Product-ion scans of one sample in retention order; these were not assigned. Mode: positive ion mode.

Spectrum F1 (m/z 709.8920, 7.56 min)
89.0598:758 119.0520:569 133.0861:999 134.0901:213 145.0708:230 147.0463:353 159.1009:255 163.0773:562 165.0580:143 177.1105:299 189.0939:296 195.0538:171 207.1044:536 221.1394:158 223.0627:193 227.1284:160 251.1316:195 281.0555:140 299.0619:250 303.0230:167 355.0688:382 356.0674:136 357.0640:134 377.1941:147 381.2278:147 521.3682:134 706.4397:138 707.4702:751

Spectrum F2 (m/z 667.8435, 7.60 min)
89.0621:395 109.1044:227 119.0528:706 133.0854:999 135.0782:227 147.0490:787 163.0784:519 167.0545:391 171.1405:205 177.1120:410 184.0746:819 189.0950:366 199.1676:417 207.1036:472 225.0418:227 233.1201:293 239.0956:359 251.1357:326 355.0681:315 356.0710:296 357.0660:245 371.0985:282 375.2016:212 664.4852:212

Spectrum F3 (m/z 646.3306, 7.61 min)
89.0616:605 115.0780:214 119.0525:999 133.0865:873 145.0697:313 147.0470:956 149.0438:235 163.0794:525 167.0553:633 169.0531:207 177.1121:325 191.0736:282 196.0500:172 207.1033:457 239.0968:252 251.1292:197 285.0117:386 299.0626:313 355.0660:472 356.0690:267 393.0881:209 555.2050:187

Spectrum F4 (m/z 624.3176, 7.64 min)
89.0613:141 119.0540:70 133.0861:111 147.0465:56 163.0775:73 167.0553:131 171.1374:115 187.1125:48 195.0480:80 199.1685:56 207.1046:151 251.1320:55 267.1724:63 331.9513:64 355.0724:77 393.9727:57 413.9721:66 455.9899:55 457.9835:47 475.9927:113 477.9887:66 540.0068:291 541.0026:69 558.0190:91 621.4167:50 622.0289:999 622.3932:52

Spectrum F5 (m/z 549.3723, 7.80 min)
117.0736:39 123.0830:47 139.1094:39 156.1064:47 164.0781:39 169.1319:45 175.1108:37 179.0672:42 181.0939:45 181.1288:39 193.0817:42 197.0799:49 211.0983:38 215.1768:38 228.1260:52 236.0959:39 250.1545:43 267.1192:38 275.1625:42 297.1646:43 305.1858:40 347.1950:54 354.7085:60 371.6643:54 378.1964:39 531.3629:40 547.3871:50 549.3746:999

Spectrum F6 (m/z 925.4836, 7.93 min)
89.0611:303 115.0753:114 119.0531:314 133.0873:999 134.0923:119 147.0479:186 159.0997:130 163.0784:211 175.0915:88 177.1121:353 188.1030:135 205.1254:126 207.1050:236 208.0996:85 221.1353:141 223.0638:92 225.0433:103 233.1240:92 239.0951:141 251.1313:278 277.1472:88 283.2568:106 360.0251:117 429.0873:182 481.2531:88 923.6132:132 925.4802:171

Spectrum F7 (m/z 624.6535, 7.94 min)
89.0599:66 133.0861:104 134.0909:32 167.0610:41 177.1132:88 181.0854:45 183.1031:42 188.1031:35 208.1053:42 209.1149:55 221.1390:93 225.0428:40 289.9417:34 290.9191:38 309.2141:43 327.1963:32 352.9482:41 373.9640:34 413.9772:34 421.3369:35 455.9831:40 475.9918:46 477.9902:50 540.0058:147 558.0117:64 621.4575:48 622.0292:999 623.0340:234

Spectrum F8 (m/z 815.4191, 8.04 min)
87.0421:235 89.0592:777 119.0524:622 131.0683:150 133.0852:999 134.0898:174 145.0680:320 147.0476:283 159.1012:393 163.0780:532 177.1121:646 189.0950:214 191.0741:158 207.1048:625 221.1375:246 223.0664:310 225.0442:299 227.1237:179 239.0975:179 251.1304:246 277.1794:160 283.1769:310 295.1625:168 300.0590:219 419.2195:152 427.2413:174 429.0906:168 813.5309:305

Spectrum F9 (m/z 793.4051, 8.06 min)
89.0599:411 115.0751:124 119.0531:480 133.0857:999 145.0683:130 147.0467:286 148.0527:117 159.1014:139 163.0785:323 167.0537:233 177.1104:355 184.0745:102 189.0932:203 207.1045:466 210.1148:99 221.1383:107 223.0650:125 225.1109:117 233.1205:126 239.0921:94 251.1300:300 295.1575:107 355.0735:115 359.0280:96 429.0890:101 790.3265:91 791.5242:178

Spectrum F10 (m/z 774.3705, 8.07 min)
89.0612:72 119.0519:130 133.0860:244 144.0771:63 147.0470:62 159.1018:54 163.0791:98 165.0557:43 167.0560:36 177.1121:130 207.1042:92 221.1387:42 239.0908:39 283.1756:35 355.0714:34 359.0314:34 772.4982:36 774.3703:999

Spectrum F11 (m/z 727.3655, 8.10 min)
89.0602:485 115.0745:109 119.0528:701 133.0856:999 145.0672:215 147.0469:571 148.0482:103 149.0444:120 159.1007:151 163.0778:345 164.0795:123 167.0549:243 177.1121:412 189.0938:183 207.1045:649 221.1375:149 225.0431:169 239.0926:197 251.1301:208 283.1723:112 299.0634:178 355.0688:202 359.0282:239

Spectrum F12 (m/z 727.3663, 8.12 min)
89.0612:353 115.0756:141 119.0516:643 133.0863:999 145.0691:204 147.0473:400 149.0440:150 163.0780:340 167.0554:418 177.1124:512 187.1143:135 189.0919:236 195.0538:135 207.1035:400 208.1070:141 221.1343:138 225.0421:201 227.1279:250 233.1227:150 239.0946:160 251.1306:189 355.0688:135 359.0299:150 483.3642:116 685.4301:170 724.4989:206 725.4864:177

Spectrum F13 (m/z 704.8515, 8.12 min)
77.0061:160 89.0608:313 115.0752:160 119.0525:819 133.0855:999 145.0682:206 147.0472:616 159.1011:153 163.0790:386 165.0564:202 167.0565:487 177.1116:373 189.0957:303 190.0959:179 207.1039:852 208.1048:165 221.1369:195 225.0439:214 233.1189:158 239.0942:171 251.1317:407 299.0612:238 355.0708:290 359.0289:269

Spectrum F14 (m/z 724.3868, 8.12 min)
75.0266:83 77.0056:80 89.0596:146 117.0909:83 119.0527:389 133.0859:421 147.0455:261 163.0784:257 167.0553:139 177.1129:206 189.0983:133 207.1046:265 221.1359:123 223.0660:86 225.0420:119 227.1331:91 239.0947:111 267.1188:196 299.0587:173 355.0708:102 359.0304:100 465.2423:170 466.2495:81 471.2556:95 479.3631:102 685.4297:98 721.4874:999 722.4868:682

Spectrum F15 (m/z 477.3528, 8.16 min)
83.1104:66 95.0909:71 109.0974:37 133.1007:59 153.0462:57 194.1198:51 205.1139:64 221.1252:55 251.0509:49 322.2599:64 329.0665:70 461.3179:46 475.3394:48 477.3536:999

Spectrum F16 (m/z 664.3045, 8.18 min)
125.0962:224 126.1002:87 147.0473:94 171.1000:104 189.1122:231 211.0940:317 227.1272:356 370.2286:127 387.2379:124 388.2405:123 409.2187:755 410.2225:162 439.2043:140 455.3710:235 456.3724:85 477.3524:535 478.3560:100 483.3622:98 495.2656:287 496.2660:236 505.3511:394 506.3505:128 551.3293:203 552.3356:95 626.4673:123 661.4578:148 662.4611:114 664.3036:999

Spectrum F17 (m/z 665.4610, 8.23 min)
165.0909:77 184.0733:290 205.1170:112 211.0951:93 233.2226:81 251.0881:93 283.2600:125 369.2326:84 383.1406:141 387.2391:125 439.2016:495 440.2070:108 477.3513:132 495.2653:999 496.2671:523 497.2747:81 505.3463:108 519.3629:101 520.3749:96 551.3259:504 552.3284:258 607.3898:227 608.3946:112 662.4688:163 663.3047:95 663.4752:468 663.8236:129 665.4684:507

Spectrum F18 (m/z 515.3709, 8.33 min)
93.0682:65 109.0642:51 119.0829:81 121.0633:61 121.1084:50 127.1123:51 150.1214:54 151.0778:52 164.1135:74 174.0147:50 185.1299:54 190.0183:58 197.0885:48 201.1568:51 203.1793:51 233.1137:427 234.1193:106 235.1320:82 251.1227:51 259.1399:79 261.1460:999 262.1500:157 313.2736:65 411.1749:52 412.1739:67 453.2356:68 513.4012:93 515.3655:76

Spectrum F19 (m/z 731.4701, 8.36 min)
89.0625:142 107.0871:51 123.0433:116 139.0766:59 141.0967:48 177.1139:64 180.1199:50 189.1231:82 227.1268:132 237.1835:49 249.1080:355 259.1478:48 305.1328:75 333.1427:50 378.3244:52 419.2445:60 431.2686:64 475.2287:140 476.2285:60 477.3485:67 483.3640:48 505.3499:77 543.3635:174 544.3615:75 729.4680:144 729.5236:150 729.5696:67 731.4709:999

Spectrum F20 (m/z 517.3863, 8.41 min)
58.0622:35 81.0720:37 123.0368:68 145.0771:38 151.0329:33 153.1332:28 165.1207:22 175.1304:39 181.1533:33 183.1636:33 195.0196:33 217.1329:41 235.1316:93 259.1261:23 261.1454:999 262.1487:260 263.1477:31 345.1799:35 361.2755:52 385.1885:35 409.3506:42 451.3238:25 514.4167:42 515.3433:65 515.4295:33 517.3823:439

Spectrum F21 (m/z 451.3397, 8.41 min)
95.0484:60 97.1028:56 135.0828:60 180.0399:56 203.1401:51 215.1421:58 240.1526:64 266.1871:62 284.2026:64 289.2167:69 405.2995:126 449.3243:66 451.3398:999

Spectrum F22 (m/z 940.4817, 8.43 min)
89.0614:346 115.0772:101 119.0531:260 133.0863:999 134.0889:118 144.0768:100 145.0677:155 147.0485:301 159.1015:210 163.0794:285 166.0897:103 167.0550:136 177.1138:547 187.1136:151 189.0939:212 191.0752:78 207.1048:371 221.1417:106 233.1215:157 251.1324:367 252.1303:84 283.1770:147 295.1536:83 299.0609:190 309.1925:76 415.0400:107 938.0258:75 940.4821:165

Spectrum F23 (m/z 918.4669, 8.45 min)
89.0599:477 115.0750:152 119.0528:310 133.0861:999 145.0685:193 147.0476:415 159.1010:251 163.0787:327 166.0891:131 167.0566:138 177.1115:504 189.0936:227 191.0717:165 207.1048:636 221.1374:190 225.0432:94 233.1210:140 251.1315:346 265.1621:107 283.1758:105 295.1565:244 299.0620:161 300.0639:108 415.0337:102 915.5845:121 918.4648:190

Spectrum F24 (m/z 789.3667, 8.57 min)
89.0603:47 115.0756:38 119.0524:63 133.0860:66 145.0698:24 147.0480:78 149.0445:31 159.0993:25 163.0782:54 166.0900:24 167.0552:50 177.1114:54 207.1030:49 239.0962:41 251.1304:65 283.1746:26 299.0638:40 786.5596:25 787.5320:31 789.3670:999

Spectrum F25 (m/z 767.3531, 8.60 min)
87.0453:26 89.0603:45 119.0519:67 121.0330:25 133.0855:104 147.0466:74 149.0433:27 163.0784:73 167.0559:35 177.1111:31 203.0958:25 207.1053:50 224.1213:23 239.0957:43 764.5302:26 765.5122:38 767.3541:999

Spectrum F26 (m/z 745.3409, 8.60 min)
89.0609:39 119.0529:47 133.0853:82 147.0468:57 159.1013:21 163.0787:32 167.0549:42 177.1100:25 189.0958:23 207.1051:60 225.0431:22 233.1226:21 239.0962:36 251.1289:23 299.0616:26 743.5133:33 745.3401:999

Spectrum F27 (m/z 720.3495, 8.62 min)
89.0605:859 119.0521:999 133.0860:891 145.0683:167 147.0475:846 149.0445:232 163.0791:592 167.0551:407 177.1116:306 189.0947:297 195.0501:130 207.1049:634 225.0407:156 233.1202:168 239.0954:287 251.1309:441 299.0619:328 300.0658:157 355.0709:149 717.4926:361 718.4919:195

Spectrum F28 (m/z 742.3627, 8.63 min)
89.0595:535 119.0521:999 133.0859:902 134.0878:247 145.0691:220 147.0457:739 149.0522:194 163.0776:368 167.0553:524 168.0585:220 177.1104:464 189.0959:241 207.1039:728 239.0945:471 251.1305:241 299.0623:237 425.2590:187 429.0870:190 432.2715:197 643.4012:210 738.5173:217 739.5361:224 739.8085:200

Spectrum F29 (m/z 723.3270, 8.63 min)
87.0447:34 89.0601:27 119.0514:61 133.0871:77 147.0476:58 163.0770:31 167.0556:74 177.1119:32 209.1080:26 239.0930:27 720.5031:41 721.4885:83 723.3269:999

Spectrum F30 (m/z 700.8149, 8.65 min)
89.0618:33 119.0520:70 133.0854:72 147.0463:62 163.0796:44 167.0555:57 177.1123:30 207.1050:49 213.1119:28 239.0952:31 251.1282:29 417.2221:46 657.2417:22 698.9576:31 700.8145:999

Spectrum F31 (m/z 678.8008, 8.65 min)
89.0602:40 119.0521:53 133.0868:43 147.0482:54 149.0472:22 163.0783:44 167.0558:47 189.0927:29 207.1050:35 221.1360:19 223.0828:18 239.0947:49 251.1296:34 299.0614:23 675.4650:28 676.4820:25 678.8013:999

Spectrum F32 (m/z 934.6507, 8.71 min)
171.1135:32 191.1046:39 223.1335:29 227.1998:235 228.2033:141 229.2077:56 233.1148:75 245.1573:32 263.2330:30 271.2238:31 299.1505:30 309.2784:37 313.2696:31 472.3215:31 505.3907:35 517.3850:54 520.3975:31 573.4197:33 577.4225:32 617.4036:52 617.4403:38 633.4334:32 930.6231:42 930.6801:33 931.6255:79 931.6761:65 932.6351:49 934.6516:999

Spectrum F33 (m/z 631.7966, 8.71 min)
125.0929:289 133.0894:173 135.1195:216 143.1073:170 147.0500:151 149.0436:173 149.0618:170 163.1502:202 167.0539:162 173.1534:220 195.0500:260 205.1226:162 206.1269:155 211.0927:999 221.0858:155 223.0562:166 299.0607:162 317.1689:285 321.2043:444 333.2038:166 337.2267:166 345.2023:343 347.2196:566 348.2220:393 350.2112:155 375.2177:155 377.1919:216 629.4749:523

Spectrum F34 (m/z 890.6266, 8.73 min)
227.2005:106 228.2032:93 229.2097:30 316.2614:8 886.6771:9 887.6083:25 887.6693:12 888.6116:9 890.6276:999

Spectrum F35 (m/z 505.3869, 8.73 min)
112.0798:27 124.0839:25 138.0618:24 153.0884:24 181.0777:24 193.0841:54 233.1224:27 255.2416:17 270.2446:24 299.1460:27 335.3007:27 503.2811:44 503.3391:32 503.3723:19 503.4164:19 505.3861:999

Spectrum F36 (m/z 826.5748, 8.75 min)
111.1162:68 125.0953:80 155.1039:60 173.1087:57 175.1752:61 219.1362:59 227.1303:121 227.2004:999 228.2056:200 229.2052:57 235.1334:65 294.1893:60 307.1866:57 329.1573:59 367.2133:91 367.2477:59 385.2186:71 395.2433:54 397.2095:59 445.2511:65 481.3759:67 501.2706:68 523.2914:56 663.4854:63 793.5164:73 823.5671:112 824.5819:82 826.5836:87

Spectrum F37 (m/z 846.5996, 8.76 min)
227.2005:108 228.2039:77 229.2067:39 842.6414:14 843.6079:14 844.5803:20 845.0850:13 846.5988:999

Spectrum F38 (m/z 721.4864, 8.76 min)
97.1032:17 125.0963:14 147.0459:13 171.1380:13 189.1100:26 211.0925:21 217.1442:18 218.1492:12 227.1305:27 227.2022:24 229.1440:12 239.1243:88 283.2593:24 409.2258:14 443.2615:23 449.3315:14 465.2466:124 466.2466:31 505.3503:119 506.3487:35 507.3701:15 511.4001:30 533.3817:114 534.3816:57 717.5053:13 718.4925:31 719.4993:143 721.4863:999

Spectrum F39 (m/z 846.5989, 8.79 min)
117.0935:30 177.1001:28 207.1297:26 227.2003:136 228.2036:121 229.2103:50 299.9486:28 325.2065:32 361.1996:28 367.2103:41 461.2432:40 479.2719:30 496.2349:31 533.3606:35 535.3942:29 537.3705:35 546.4097:35 556.2808:28 562.3933:27 588.3521:31 602.4758:39 644.4526:28 814.5328:32 842.5677:33 843.5768:112 844.5855:98 845.0786:57 846.5980:999

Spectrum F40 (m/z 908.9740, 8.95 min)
89.0611:570 115.0746:217 119.0529:589 131.0721:129 133.0859:999 145.0677:317 147.0476:576 148.0484:103 149.0462:102 159.1012:269 163.0781:492 167.0564:142 177.1125:590 187.1119:141 189.0938:297 207.1045:740 208.1054:100 221.1402:233 233.1190:206 239.0954:288 251.1298:312 283.1743:130 295.1566:116 299.0613:361 300.0624:129 355.0695:205 359.0263:160 429.0945:120

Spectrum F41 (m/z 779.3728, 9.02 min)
89.0606:519 119.0527:877 133.0860:999 145.0680:214 147.0474:788 149.0452:192 159.1018:233 163.0787:689 167.0554:388 177.1113:394 189.0933:318 191.0733:138 207.1050:851 208.1065:121 221.1371:109 225.0423:215 233.1204:188 239.0943:358 251.1308:501 295.1572:119 299.0618:279 355.0679:272 356.0700:116 777.5406:109

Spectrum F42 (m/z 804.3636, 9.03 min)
89.0599:61 119.0531:70 133.0853:141 144.0781:25 145.0678:26 147.0492:58 163.0784:41 167.0551:72 177.1121:50 189.0940:25 207.1045:54 221.1405:23 225.0425:25 239.0941:60 251.1308:46 299.0603:31 801.5549:27 802.5632:32 804.3629:999

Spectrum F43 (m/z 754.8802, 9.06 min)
77.0057:146 89.0601:678 115.0750:188 119.0530:999 133.0856:923 134.0894:157 145.0681:270 147.0467:798 159.1003:192 163.0783:510 165.0579:118 167.0545:477 177.1128:333 189.0936:294 207.1038:826 208.1069:145 221.0870:127 225.0420:107 233.1216:122 239.0946:336 251.0579:119 251.1299:263 299.0592:233 355.0690:220 469.2846:109 705.4951:129 752.5323:163 753.3123:144

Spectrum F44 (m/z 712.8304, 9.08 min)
75.0273:129 89.0604:436 119.0526:999 133.0858:956 145.0675:186 147.0470:654 149.0450:234 159.0995:126 163.0790:559 165.0569:172 167.0552:400 177.1132:267 189.0935:162 207.1045:480 208.1048:145 221.0842:121 239.0956:336 251.1317:391 285.0071:127 299.0623:212 355.0667:144 356.0652:150 429.2590:139 431.2784:123

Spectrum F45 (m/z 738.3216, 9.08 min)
89.0613:48 119.0527:46 133.0869:68 147.0473:73 163.0785:55 167.0548:40 169.0537:53 177.1085:75 207.1022:116 226.0487:51 239.0944:41 251.1270:48 267.1585:49 356.0659:38 735.3278:55 735.4487:41 735.4966:76 735.5347:133 736.4412:51 736.5411:39 738.3212:999

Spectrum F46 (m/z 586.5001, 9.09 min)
90.9805:75 101.1140:78 111.0403:75 113.0598:83 141.0585:75 149.1296:78 151.1124:80 157.1258:83 171.1002:114 193.1225:105 203.1221:83 206.1274:80 219.1000:126 219.2179:92 263.1614:102 275.1605:314 303.1578:112 305.1718:141 306.1721:102 311.2535:92 313.2723:207 325.2624:78 331.1863:95 334.2013:122 347.1887:92 347.2185:185 584.4380:102 586.4978:999

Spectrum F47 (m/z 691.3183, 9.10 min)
77.0042:155 89.0609:269 115.0747:178 119.0522:855 133.0863:558 147.0466:672 149.0443:227 163.0796:528 167.0557:590 177.1128:165 207.1047:371 208.1055:216 239.0951:532 240.0992:280 251.1275:172 299.0621:282 688.5060:291 689.4451:216 689.4983:999

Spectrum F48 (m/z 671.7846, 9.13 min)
77.0245:91 85.0662:89 119.0535:102 133.0848:108 149.0423:89 233.0766:123 295.2560:93 345.2016:96 347.2207:127 361.2018:102 385.1996:160 385.2347:166 387.2442:102 389.2303:111 391.2440:185 401.2295:145 402.2314:83 413.2622:206 414.2675:89 415.2080:174 417.2615:94 603.4739:87 607.4388:104 668.5003:91 668.5538:111 669.4282:219 669.4994:300 671.7824:999

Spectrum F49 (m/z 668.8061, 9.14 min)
119.0522:237 124.1214:161 133.0884:182 145.0717:169 147.0481:427 167.0562:212 183.0988:233 207.1031:322 209.1163:199 213.1351:169 329.2401:203 371.2563:326 385.1994:939 385.2350:999 386.1971:178 386.2417:334 389.2309:250 401.2302:229 411.3673:165 413.2664:563 414.2687:199 415.2108:173 465.3922:165 509.4257:186 527.3268:262 634.8275:195

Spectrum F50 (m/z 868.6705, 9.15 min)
133.0846:14 163.1059:14 177.1137:15 199.1680:128 200.1692:13 203.1251:14 227.2003:999 228.2044:159 229.2133:17 247.1715:15 253.2130:21 255.2315:886 256.2357:181 257.2244:14 271.2248:27 272.2322:19 283.2629:84 284.2666:31 299.2630:16 327.2954:14 331.2560:16 359.2939:15 383.2053:17 511.3425:14 585.3302:18 713.5189:14 866.6736:13 868.6699:97

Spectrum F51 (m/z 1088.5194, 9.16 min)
87.0439:170 89.0609:204 115.0767:128 119.0529:386 133.0854:999 145.0672:264 147.0470:265 159.1006:212 163.0788:328 164.0790:97 167.0575:160 175.0966:124 177.1111:552 187.1152:95 189.0936:228 207.1050:445 219.1261:101 221.1356:107 225.0416:113 231.1410:157 233.1203:227 239.0919:261 251.1318:399 265.1653:154 283.1735:123 299.0619:201 355.0703:171 1088.5201:321

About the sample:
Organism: Homo sapiens
Mass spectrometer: maXis
Treatment: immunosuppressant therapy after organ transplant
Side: Left
Time: clinic visit
Clinical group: transplant recipients, chronic illness
Extract: methanol 100%
Method: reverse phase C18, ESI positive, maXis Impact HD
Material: face skin swab
Study: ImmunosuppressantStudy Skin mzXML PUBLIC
